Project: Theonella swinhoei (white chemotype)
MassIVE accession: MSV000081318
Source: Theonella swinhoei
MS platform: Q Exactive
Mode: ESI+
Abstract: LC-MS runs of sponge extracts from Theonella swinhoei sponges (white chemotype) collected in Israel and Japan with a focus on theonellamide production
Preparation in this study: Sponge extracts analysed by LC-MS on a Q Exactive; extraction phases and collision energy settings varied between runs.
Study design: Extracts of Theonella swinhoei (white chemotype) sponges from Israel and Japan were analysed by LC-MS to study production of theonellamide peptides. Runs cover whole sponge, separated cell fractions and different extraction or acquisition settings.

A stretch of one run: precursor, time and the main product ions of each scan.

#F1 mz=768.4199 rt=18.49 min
113.060 60
114.063 4
133.086 18
149.060 5
167.071 4
173.060 100
174.063 15
175.077 3
177.112 3
217.086 7
247.112 10
265.122 6
293.115 3
337.143 7

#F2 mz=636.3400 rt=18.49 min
133.086 47
167.071 17
169.101 9
173.060 100
174.063 13
175.076 14
177.112 13
179.107 10
197.118 9
239.128 12
241.144 8
247.112 10
265.122 8
337.144 8

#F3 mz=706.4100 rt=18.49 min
149.024 27
149.060 9
165.091 12
167.071 13
173.060 100
174.063 10
175.076 20
177.112 11
179.107 9
197.117 9
217.086 10
239.128 11
241.143 9
247.112 19

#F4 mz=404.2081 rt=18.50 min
69.034 17
83.050 5
89.060 5
93.070 8
105.034 5
105.070 100
106.074 9
111.044 6
113.060 6
121.065 54
122.068 5
129.055 8
147.065 6
173.060 7

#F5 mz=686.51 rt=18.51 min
167.070 46
169.101 27
173.060 91
175.075 60
177.112 40
179.106 30
197.117 28
227.200 40
239.127 39
448.363 32
492.389 36
668.494 66
669.497 30
686.504 100

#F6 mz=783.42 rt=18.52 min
167.071 40
169.101 25
173.060 96
175.076 88
177.091 20
177.112 42
179.107 33
195.081 20
197.117 35
219.101 73
239.127 100
241.143 53
255.138 43
285.112 23

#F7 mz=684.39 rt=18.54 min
167.070 41
169.101 24
173.060 100
175.076 69
177.112 41
179.107 29
197.117 27
227.201 28
239.127 30
241.143 23
285.111 26
359.028 32
492.390 24
668.494 54

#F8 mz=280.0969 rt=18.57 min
57.071 17
72.938 4
90.948 8
118.943 35
130.979 4
136.953 40
149.023 100
150.027 10
158.974 7
160.989 38
176.985 11
179.000 77
180.003 5
226.893 6

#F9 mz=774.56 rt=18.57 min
167.071 31
173.060 79
175.076 32
177.112 31
239.128 28
241.143 24
492.390 27
536.416 37
580.442 39
624.468 39
668.494 31
756.547 53
757.551 26
774.557 100

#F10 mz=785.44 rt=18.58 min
113.060 100
114.063 7
133.086 26
151.112 5
167.071 6
173.060 15
175.076 15
177.112 6
179.107 6
197.118 6
219.102 10
239.128 8
241.143 11
255.138 7

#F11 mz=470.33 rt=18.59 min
105.034 22
113.060 61
114.063 5
121.065 3
133.086 19
167.071 4
169.101 3
171.138 100
172.141 12
173.060 15
175.075 7
177.112 4
179.107 3
217.086 4

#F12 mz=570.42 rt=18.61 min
133.086 51
149.060 6
167.070 18
169.101 7
173.060 23
175.075 15
177.112 12
179.107 8
197.117 8
227.200 100
228.204 16
239.128 8
241.144 6
285.112 6

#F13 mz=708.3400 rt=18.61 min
149.023 12
149.060 7
165.091 9
167.071 9
169.101 6
173.060 100
174.063 13
175.076 10
177.112 8
217.086 9
239.128 8
247.112 19
265.121 6
337.143 8

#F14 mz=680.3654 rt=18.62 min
105.034 34
106.037 4
113.060 100
114.063 7
133.086 25
149.060 4
167.070 4
169.101 3
173.060 52
174.063 20
175.076 9
177.112 4
179.107 4
197.117 3

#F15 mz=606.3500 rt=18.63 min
133.086 100
149.060 15
151.112 15
167.070 32
169.101 17
173.060 67
175.075 47
177.112 24
179.107 21
195.080 13
197.117 25
239.127 30
241.143 21
285.112 18

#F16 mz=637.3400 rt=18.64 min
133.086 20
149.060 5
167.070 6
173.060 100
174.063 14
175.076 9
177.112 6
217.086 6
239.127 4
247.112 12
265.122 8
285.111 4
293.115 6
337.143 9

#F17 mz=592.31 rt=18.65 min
133.086 47
167.070 16
169.101 7
173.060 100
174.063 13
175.076 13
177.112 13
179.106 8
197.117 7
239.128 10
247.112 10
265.121 8
285.010 16
355.070 8

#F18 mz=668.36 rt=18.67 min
105.034 26
113.060 100
114.063 6
133.086 22
167.070 5
169.101 4
173.060 12
175.075 10
177.112 4
179.106 4
197.117 4
239.127 4
241.142 4
255.138 5

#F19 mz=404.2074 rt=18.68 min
69.034 16
83.050 5
85.029 4
89.060 4
93.070 8
105.034 4
105.070 100
106.074 9
111.044 6
113.060 4
121.065 54
122.068 5
129.055 8
147.065 5

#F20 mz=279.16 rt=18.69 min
69.071 3
81.070 3
83.086 3
95.086 4
118.943 12
136.953 12
149.023 100
150.027 10
158.974 7
160.989 36
176.985 11
177.005 3
179.000 72
180.002 5

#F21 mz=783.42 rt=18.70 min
167.071 17
173.060 55
175.076 31
177.112 17
179.107 17
197.117 19
219.102 26
237.128 18
239.128 21
241.143 36
255.138 100
256.141 20
301.144 23
345.170 33

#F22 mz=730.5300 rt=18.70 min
167.071 32
173.060 74
175.076 32
177.112 27
239.128 25
448.363 22
492.390 34
536.417 35
580.443 29
624.469 27
668.495 23
712.521 58
713.525 26
730.532 100

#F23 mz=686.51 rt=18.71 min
167.070 38
169.101 28
173.060 100
175.076 56
177.112 35
179.107 28
197.117 26
227.201 27
239.128 34
448.363 29
492.390 29
668.495 66
669.497 27
686.505 89

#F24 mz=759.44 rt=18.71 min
167.070 7
173.060 15
175.075 40
176.079 7
177.112 6
179.107 10
197.117 15
219.101 21
220.105 5
227.200 100
228.204 11
239.128 9
241.143 25
255.138 6

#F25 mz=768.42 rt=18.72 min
167.071 14
169.101 11
173.060 100
174.063 12
175.076 11
177.112 12
211.148 12
217.086 9
237.128 9
239.128 10
247.112 12
255.138 9
265.122 9
337.143 11

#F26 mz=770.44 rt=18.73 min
167.071 17
169.101 15
173.060 100
174.063 14
175.076 17
177.112 17
179.107 11
211.148 20
217.086 11
237.128 16
239.128 13
241.142 11
255.138 14
283.171 11

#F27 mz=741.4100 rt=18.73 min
105.034 27
113.060 100
114.063 7
133.086 23
167.070 5
173.060 11
175.075 14
177.112 4
179.106 5
197.117 5
219.101 8
227.200 8
239.128 6
241.143 9

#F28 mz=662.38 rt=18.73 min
149.060 10
165.091 12
167.070 14
169.101 10
173.060 100
174.063 12
175.076 29
177.112 14
179.107 11
197.117 12
217.086 10
239.127 13
247.112 15
285.112 10

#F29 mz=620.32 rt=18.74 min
133.086 31
149.060 7
167.070 9
173.060 100
174.063 13
175.076 13
177.112 7
197.117 6
217.086 7
239.127 6
247.111 17
265.122 6
285.112 5
367.212 6

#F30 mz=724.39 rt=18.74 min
105.034 29
113.060 100
114.063 7
133.086 26
149.060 4
167.071 6
173.060 59
174.063 7
175.076 5
177.112 5
179.106 4
217.086 4
247.112 5
337.143 4
